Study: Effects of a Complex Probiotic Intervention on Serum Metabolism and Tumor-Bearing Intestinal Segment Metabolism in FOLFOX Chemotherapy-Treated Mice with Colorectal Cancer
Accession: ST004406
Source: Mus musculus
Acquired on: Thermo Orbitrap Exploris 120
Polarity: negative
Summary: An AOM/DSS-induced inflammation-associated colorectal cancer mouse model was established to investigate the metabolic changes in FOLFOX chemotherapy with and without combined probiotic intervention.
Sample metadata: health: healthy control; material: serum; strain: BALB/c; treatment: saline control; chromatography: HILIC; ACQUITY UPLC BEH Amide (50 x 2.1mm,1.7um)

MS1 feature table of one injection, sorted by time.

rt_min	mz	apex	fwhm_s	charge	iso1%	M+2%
1.47	1035.675	2.2e5	31	-	-	-
1.47	945.340	2.1e5	31	-	-	-
1.47	1036.340	1.8e5	30	-	-	-
1.47	287.089	1.4e5	6	-	-	-
1.47	1118.762	1.2e5	17	-	-	-
1.47	1092.759	1.1e5	24	-	-	-
1.47	918.754	1.0e5	13	-	-	-
1.48	836.505	3.4e5	27	2	159	-
1.48	1054.674	2.5e5	31	-	-	-
1.48	1012.259	2.3e5	30	2	90	-
1.48	802.002	2.2e5	31	-	-	-
1.48	904.256	2.1e5	29	1	85	-
1.48	916.509	2.0e5	30	-	-	-
1.48	927.673	1.8e5	31	-	-	-
1.48	765.335	1.3e5	19	-	-	-
1.48	106.922	1.1e5	30	-	-	-
1.48	867.609	1.1e5	11	-	-	-
1.48	820.999	1.1e5	11	-	-	-
1.48	942.260	1.1e5	3	-	-	-
1.48	1131.016	1.0e5	10	-	-	-
1.48	1146.763	1.0e5	25	-	-	-
1.49	839.580	8.2e5	15	1	54	-
1.49	1033.012	3.0e5	31	-	-	-
1.49	126.987	2.3e5	20	-	-	-
1.49	803.333	2.0e5	29	-	-	-
1.49	785.499	1.7e5	29	-	-	-
1.49	729.001	1.6e5	29	2	104	-
1.49	984.004	1.6e5	30	-	-	-
1.49	1103.018	1.4e5	30	-	-	-
1.49	947.750	1.4e5	24	-	-	-
1.49	1157.518	1.4e5	27	-	-	-
1.49	837.750	1.3e5	29	-	-	-
1.49	889.508	1.3e5	13	-	-	-
1.49	1009.265	1.3e5	9	-	-	-
1.49	924.344	1.1e5	30	-	-	-
1.49	1030.351	1.1e5	13	-	-	-
1.49	1011.009	8.6e4	5	-	-	-
1.50	1016.676	4.3e5	31	-	-	-
1.50	785.000	3.9e5	31	-	-	-
1.50	1032.346	2.5e5	30	-	-	-
1.50	1049.016	2.3e5	30	-	-	-
1.50	1076.516	1.9e5	29	2	104	-
1.50	1015.009	1.9e5	31	-	-	-
1.50	919.504	1.8e5	29	1	91	-
1.50	1050.515	1.8e5	12	1	97	-
1.50	1159.016	1.7e5	24	1	91	50
1.50	1075.515	1.4e5	7	-	-	-
1.50	931.005	1.4e5	24	2	95	-
1.50	1186.017	1.3e5	26	-	-	-
1.50	902.259	1.1e5	7	-	-	-
1.50	351.055	1.1e5	3	-	-	-
1.50	1092.014	9.4e4	10	-	-	-
1.50	363.207	8.6e4	7	-	-	-
1.51	841.596	1.8e6	11	1	55	50
1.51	158.033	1.3e6	5	-	-	-
1.51	838.003	1.1e6	31	-	-	-
1.51	140.009	8.8e5	5	-	-	-
1.51	1052.677	5.8e5	31	-	-	-
1.51	980.009	5.2e5	31	-	-	-
1.51	1051.346	5.1e5	31	1	38	88
1.51	729.999	3.0e5	30	-	-	-
1.51	930.758	2.7e5	29	-	-	-
1.51	944.756	2.6e5	30	-	-	-
1.51	1078.013	2.5e5	29	2	102	-
1.51	918.007	2.5e5	23	-	-	-
1.51	840.664	2.3e5	32	3	84	-
1.51	927.007	2.0e5	29	-	-	-
1.51	1064.265	2.0e5	21	-	-	-
1.51	1185.518	1.9e5	28	-	-	-
1.51	1005.684	1.8e5	5	1	71	-
1.51	1146.264	1.7e5	21	-	-	-
1.51	1170.769	1.5e5	23	2	114	-
1.51	1143.767	1.4e5	24	2	97	-
1.51	979.676	1.4e5	31	-	-	-
1.51	893.002	1.4e5	25	-	-	-
1.51	1145.265	1.3e5	29	-	-	-
1.51	961.676	1.3e5	11	-	-	-
1.51	659.054	1.2e5	35	-	-	-
1.51	1132.514	1.2e5	13	-	-	-
1.51	764.669	1.1e5	21	-	-	-
1.51	1078.262	1.1e5	9	2	110	-
1.51	1174.263	1.0e5	8	2	127	-
1.51	1156.520	8.7e4	10	-	-	-
1.51	201.034	8.4e4	6	-	-	-
1.53	979.344	4.5e5	32	1	33	100
1.53	838.502	3.8e5	30	-	-	-
1.53	874.667	3.7e5	34	-	-	-
1.53	1031.015	2.4e5	19	-	-	-
1.53	1106.514	2.1e5	23	-	-	-
1.53	976.681	1.9e5	25	-	-	-
1.53	1081.009	1.8e5	18	-	-	-
1.53	934.252	1.6e5	3	-	-	-
1.53	838.252	1.6e5	21	-	-	-
1.53	1092.264	1.4e5	29	-	-	-
1.53	876.667	1.2e5	31	-	-	-
1.53	732.995	1.1e5	14	-	-	-
1.53	152.883	1.1e5	4	-	-	-
1.53	799.339	9.5e4	8	-	-	-
1.53	767.997	9.4e4	7	-	-	-
1.53	1032.681	9.2e4	7	-	-	-
1.54	1016.010	4.5e5	31	-	-	-
1.54	1014.013	3.7e5	31	-	-	-
1.54	1105.014	3.2e5	23	-	-	-
1.54	1011.760	2.3e5	29	-	-	-
1.54	875.335	2.0e5	32	-	-	-
1.54	890.506	1.8e5	23	-	-	-
1.54	1158.016	1.8e5	30	2	107	-
1.54	170.022	1.5e5	35	-	-	-
1.54	941.013	1.3e5	30	-	-	-
1.54	861.659	1.3e5	9	-	-	-
1.54	1066.759	1.3e5	17	-	-	-
1.54	979.010	1.1e5	29	-	-	-
1.54	1183.521	1.1e5	4	2	116	-
1.55	1050.014	5.5e5	32	1	58	-
1.55	942.511	4.5e5	30	-	-	-
1.55	1104.015	2.0e5	23	-	-	-
1.55	1052.511	2.0e5	24	-	-	-
1.55	797.645	1.9e5	9	-	-	-
1.55	1172.266	1.8e5	26	2	95	-
1.55	1064.761	1.7e5	29	2	134	-
1.55	1012.683	1.7e5	30	-	-	-
1.55	928.760	1.3e5	17	2	164	-
1.55	1024.510	1.3e5	6	-	-	-
1.55	932.005	1.2e5	23	-	-	-
1.55	1119.764	1.1e5	9	-	-	-
1.56	930.259	2.4e5	29	-	-	-
1.56	919.005	2.4e5	12	1	57	-
1.56	836.750	1.0e5	14	-	-	-
1.56	248.978	8.2e4	7	-	-	-
1.57	982.007	3.9e5	31	-	-	-
1.57	94.183	2.9e5	11	-	-	-
1.57	905.599	2.6e5	12	1	58	75
1.57	932.256	2.4e5	31	2	100	-
1.57	731.498	2.1e5	18	-	-	-
1.57	1105.514	2.1e5	29	-	-	-
1.57	921.572	1.9e5	13	1	54	77
1.57	783.502	1.9e5	28	-	-	-
1.57	1094.015	1.5e5	5	-	-	-
1.57	1091.267	1.5e5	29	2	99	-
1.57	1066.261	1.4e5	28	-	-	-
1.57	948.500	1.4e5	29	-	-	-
1.57	782.004	1.3e5	28	-	-	-
1.57	1157.018	1.3e5	23	-	-	-
1.57	1132.014	1.1e5	9	-	-	-
1.57	837.634	9.3e4	7	-	-	-
1.58	305.053	3.1e5	6	-	-	-
1.58	917.008	2.1e5	29	-	-	-
1.58	1171.767	2.0e5	28	-	-	-
1.58	904.756	2.0e5	29	-	-	-
1.58	1010.263	1.9e5	30	-	-	-
1.58	1016.342	1.5e5	31	-	-	-
1.58	933.754	1.5e5	25	-	-	-
1.58	94.294	1.4e5	10	-	-	-
1.58	1034.675	1.0e5	5	-	-	-
1.58	1011.010	1.0e5	5	-	-	-
1.59	833.628	1.3e6	11	1	47	42
1.59	1034.343	3.4e5	29	-	-	-
1.59	945.256	2.6e5	31	-	-	-
1.59	1018.673	2.5e5	31	-	-	-
1.59	137.024	2.2e5	11	-	-	-
1.59	943.260	1.9e5	25	-	-	-
1.59	167.033	1.7e5	4	-	-	-
1.59	1063.763	1.6e5	19	-	-	-
1.59	871.685	1.5e5	10	-	-	-
1.59	902.758	1.4e5	28	-	-	-
1.59	93.959	1.4e5	10	-	-	-
1.59	517.988	1.3e5	7	-	-	-
1.59	903.587	1.3e5	9	-	-	-
1.59	1169.770	1.3e5	11	-	-	-
1.59	678.327	1.1e5	6	-	-	-
1.59	798.658	8.3e4	3	-	-	-
1.60	819.612	1.5e6	11	1	49	-
1.60	739.551	8.4e5	7	-	-	-
1.60	823.624	2.3e5	9	1	41	-
1.60	903.757	1.8e5	30	-	-	-
1.60	831.611	1.7e5	9	1	56	-
1.60	500.320	1.6e5	9	-	-	-
1.60	815.580	1.3e5	10	1	66	-
1.60	1186.515	1.2e5	17	-	-	-
1.60	515.324	1.0e5	3	-	-	-
1.60	933.004	9.0e4	7	-	-	-
1.61	836.629	1.9e5	11	-	-	-
1.61	946.752	1.9e5	30	-	-	-
1.61	1144.767	1.5e5	29	1	94	-
1.61	771.749	7.2e4	5	-	-	-
1.62	1185.018	1.5e5	26	-	-	-
1.62	731.331	1.2e5	30	-	-	-
1.62	942.261	9.4e4	7	2	141	-
1.64	1104.516	2.0e5	29	-	-	-
1.64	933.255	1.8e5	30	-	-	-
1.64	765.335	1.0e5	8	-	-	-
1.64	363.207	9.0e4	7	-	-	-
1.64	622.662	8.0e4	7	-	-	-
1.65	946.254	2.3e5	31	-	-	-
1.65	946.672	1.5e5	31	-	-	-
1.65	640.330	1.3e5	9	-	-	-
1.65	906.253	1.3e5	29	-	-	-
1.65	981.673	1.0e5	3	-	-	-
1.65	1160.515	8.0e4	4	-	-	-
1.66	784.501	1.9e5	29	-	-	-
1.66	838.746	1.1e5	5	-	-	-
1.66	1013.012	8.9e4	4	-	-	-
1.67	946.505	5.2e5	30	2	88	-
1.67	943.758	2.1e5	31	-	-	-
1.67	1009.762	1.7e5	26	-	-	-
1.67	317.224	1.6e5	27	-	-	-
1.67	782.504	1.4e5	5	-	-	-
1.67	1131.515	1.1e5	7	-	-	-
1.68	943.509	6.1e5	31	-	-	-
1.68	222.025	4.6e5	3	-	-	-
1.68	1018.007	3.6e5	31	-	-	-
1.69	172.097	1.7e6	4	-	-	-
1.69	152.001	1.7e6	3	-	-	-
1.69	81.948	1.2e6	3	-	-	-
1.69	579.388	1.1e6	2	-	-	-
1.69	1052.011	8.9e5	31	1	40	48
1.69	221.029	8.9e5	3	-	-	-
1.69	71.013	5.8e5	4	-	-	-
1.69	839.001	5.5e5	31	-	-	-
1.69	72.943	4.6e5	24	-	-	-
1.69	137.035	4.5e5	3	-	-	-
1.69	82.059	4.2e5	3	-	-	-
1.69	874.004	3.6e5	32	-	-	-
1.69	461.325	3.3e5	3	-	-	-
1.69	931.756	3.2e5	29	-	-	-
1.69	315.208	2.1e5	25	-	-	-
1.70	128.035	1.7e6	13	-	-	-
1.70	655.422	1.5e6	3	1	39	-
1.70	228.042	1.2e6	3	-	-	-
1.70	110.898	1.2e6	3	-	-	-
1.70	303.010	1.1e6	3	-	-	-
1.70	361.200	1.0e6	4	1	21	-
1.70	821.620	9.2e5	3	1	49	-
1.70	273.169	9.2e5	6	-	-	-
1.70	186.076	6.3e5	2	-	-	-
1.70	817.596	5.7e5	12	1	66	-
1.70	137.986	5.2e5	3	-	-	-
1.70	74.024	4.8e5	3	-	-	-
1.70	144.045	4.5e5	3	-	-	-
1.70	163.839	4.1e5	3	-	-	-
1.70	197.021	3.4e5	25	-	-	-
1.70	159.029	3.4e5	13	-	-	-
1.70	443.255	2.9e5	3	-	-	-
1.70	219.123	2.7e5	3	-	-	-
1.70	149.045	2.5e5	13	-	-	-
1.70	142.050	2.2e5	17	-	-	-
1.70	147.066	1.9e5	5	-	-	-
1.71	791.579	1.8e6	3	1	77	-
1.71	82.170	1.7e6	5	-	-	-
1.71	793.591	1.4e6	3	1	40	40
1.71	883.528	1.1e6	4	1	63	-
1.71	215.032	1.0e6	8	-	-	-
1.71	779.579	8.8e5	4	1	43	40
1.71	792.529	8.5e5	5	-	-	-
1.71	332.075	7.6e5	3	-	-	-
1.71	761.536	7.5e5	3	-	-	-
1.71	287.089	6.6e5	3	-	-	-
1.71	296.098	5.8e5	7	-	-	-
1.71	777.564	5.7e5	4	1	77	-
1.71	790.567	5.5e5	5	-	-	-
1.71	749.533	5.2e5	3	-	-	-
1.71	820.557	5.2e5	4	-	-	-
1.71	85.063	4.9e5	3	-	-	-
1.71	789.566	4.6e5	4	-	-	-
1.71	75.008	3.9e5	15	-	-	-
1.71	851.648	3.8e5	4	-	-	-
1.71	473.144	3.6e5	5	-	-	-
1.71	217.029	3.5e5	6	-	-	-
1.71	231.026	3.5e5	4	-	-	-
1.71	119.034	3.2e5	16	-	-	-
1.71	276.074	3.2e5	3	-	-	-
1.71	739.462	3.1e5	3	-	-	-
1.71	841.489	3.0e5	3	-	-	-
1.71	887.395	2.9e5	3	-	-	-
1.71	145.050	2.7e5	14	-	-	-
1.71	135.894	2.3e5	9	-	-	-
1.71	520.375	2.2e5	5	-	-	-
1.71	183.005	2.2e5	5	-	-	-
1.71	875.666	2.2e5	5	-	-	-
1.71	807.611	2.1e5	6	-	-	-
1.71	309.146	2.0e5	5	-	-	-
1.71	82.393	1.8e5	3	-	-	-
1.71	301.201	1.7e5	3	-	-	-
1.72	298.068	1.1e6	11	-	-	-
1.72	373.149	1.1e6	3	-	-	-
1.72	617.269	1.1e6	10	1	37	-
1.72	163.060	1.0e6	3	-	-	-
1.72	311.221	9.4e5	5	-	-	-
1.72	112.985	8.6e5	15	-	-	-
1.72	81.724	8.0e5	5	-	-	-
1.72	191.019	7.6e5	14	-	-	-
1.72	82.282	7.1e5	5	-	-	-
1.72	116.928	6.8e5	14	-	-	-
1.72	119.946	6.7e5	4	-	-	-
1.72	136.891	6.4e5	7	-	-	-
1.72	793.477	6.3e5	4	1	38	-
1.72	279.134	6.1e5	3	-	-	-
1.72	823.520	5.9e5	5	1	54	-
1.72	839.496	5.9e5	6	-	-	-
1.72	838.482	5.6e5	4	-	-	-
1.72	157.061	5.5e5	4	-	-	-
1.72	685.525	5.4e5	7	-	-	-
1.72	122.975	5.4e5	6	-	-	-
1.72	165.018	5.4e5	4	-	-	-
1.72	871.421	5.2e5	3	-	-	-
1.72	230.024	5.2e5	5	-	-	-
1.72	869.422	5.1e5	4	-	-	-
1.72	809.451	4.6e5	4	1	48	-
1.72	781.477	4.6e5	4	-	-	-
1.72	80.391	4.5e5	6	-	-	-
1.72	783.475	3.5e5	5	-	-	-
1.72	163.039	3.4e5	5	-	-	-
1.72	81.836	3.4e5	5	-	-	-
1.72	840.488	3.4e5	5	-	-	-
1.72	805.602	3.0e5	7	1	67	-
1.72	896.584	3.0e5	3	-	-	-
1.72	85.029	2.9e5	13	-	-	-
1.72	329.151	2.8e5	9	-	-	-
1.72	676.233	2.8e5	6	-	-	-
1.72	323.221	2.7e5	7	-	-	-
1.72	154.036	2.7e5	11	-	-	-
1.72	853.450	2.7e5	3	-	-	-
1.72	116.035	2.7e5	18	-	-	-
1.72	309.206	2.6e5	18	-	-	-
1.72	923.589	2.6e5	4	-	-	-
1.72	293.064	2.6e5	3	-	-	-
1.72	105.019	2.5e5	11	-	-	-
1.72	121.943	2.4e5	4	-	-	-
1.72	154.947	2.1e5	12	-	-	-
1.72	229.040	2.0e5	11	-	-	-
1.72	885.397	2.0e5	3	-	-	-
1.72	799.446	2.0e5	4	-	-	-
1.72	816.528	1.9e5	3	-	-	-
1.72	80.503	1.8e5	4	-	-	-
1.72	819.492	1.6e5	3	-	-	-
1.72	211.000	1.5e5	5	-	-	-
1.74	762.538	1.8e6	6	-	-	-
1.74	228.027	1.6e6	7	-	-	-
1.74	787.594	9.1e5	4	1	53	-
1.74	227.043	6.8e5	9	-	-	-
1.74	822.510	5.6e5	4	-	-	-
1.74	275.102	5.0e5	3	-	-	-
1.74	84.950	4.9e5	5	-	-	-
1.74	240.035	4.2e5	9	-	-	-
1.74	226.056	4.2e5	3	-	-	-
1.74	660.256	3.9e5	6	-	-	-
1.74	861.546	3.9e5	4	-	-	-
1.74	200.032	3.6e5	13	-	-	-
1.74	226.011	3.1e5	6	-	-	-
1.74	226.995	2.7e5	11	-	-	-
1.74	236.104	2.4e5	15	-	-	-
1.74	79.956	1.6e5	3	-	-	-
1.75	415.159	9.1e5	3	-	-	-
1.75	871.686	8.4e5	9	1	57	-
1.75	673.525	4.9e5	6	1	48	-
1.75	833.575	4.9e5	3	-	-	-
1.75	577.299	4.2e5	4	-	-	-
1.75	99.008	3.9e5	13	-	-	-
1.75	131.009	3.8e5	3	-	-	-
1.75	335.100	2.8e5	3	-	-	-
1.75	542.336	2.6e5	5	-	-	-
1.75	869.671	2.5e5	11	1	86	-
1.75	121.029	2.4e5	12	-	-	-
1.75	221.153	2.3e5	11	-	-	-
1.75	251.094	2.2e5	11	-	-	-
1.75	843.657	1.5e5	5	-	-	-
1.76	180.033	1.7e6	3	-	-	-
1.76	214.026	1.3e6	3	-	-	-
1.76	572.346	1.3e6	7	1	33	38
1.76	750.537	1.2e6	7	-	-	-
1.76	134.060	1.0e6	3	-	-	-
1.76	819.538	7.0e5	5	-	-	-
1.76	775.593	5.7e5	5	1	52	-
1.76	216.023	3.9e5	3	-	-	-
1.76	835.511	2.6e5	7	-	-	-
1.76	844.598	2.4e5	8	-	-	-
1.76	304.235	2.2e5	11	-	-	-
1.77	885.646	1.7e6	3	1	50	-
1.77	176.038	1.6e6	3	-	-	-
1.77	181.086	1.6e6	3	-	-	-
1.77	182.075	1.5e6	3	-	-	-
1.77	189.058	1.3e6	3	-	-	-
1.77	219.058	1.2e6	3	-	-	-
1.77	701.411	1.1e6	3	1	45	-
1.77	84.731	9.8e5	5	-	-	-
1.77	721.380	9.6e5	3	-	-	-
1.77	706.443	9.1e5	3	-	-	-
1.77	188.092	9.1e5	3	-	-	-
1.77	184.097	5.7e5	3	-	-	-
1.77	129.055	5.5e5	15	-	-	-
1.77	139.092	5.5e5	3	-	-	-
1.77	963.606	4.6e5	3	-	-	-
1.77	221.055	4.4e5	3	-	-	-
1.77	638.253	4.1e5	5	-	-	-
1.77	594.376	3.4e5	6	-	-	-
1.77	303.143	3.1e5	3	-	-	-
1.77	529.309	2.9e5	3	-	-	-
1.77	859.553	2.8e5	3	-	-	-
1.77	84.843	2.2e5	3	-	-	-
1.77	194.955	1.5e5	6	-	-	-
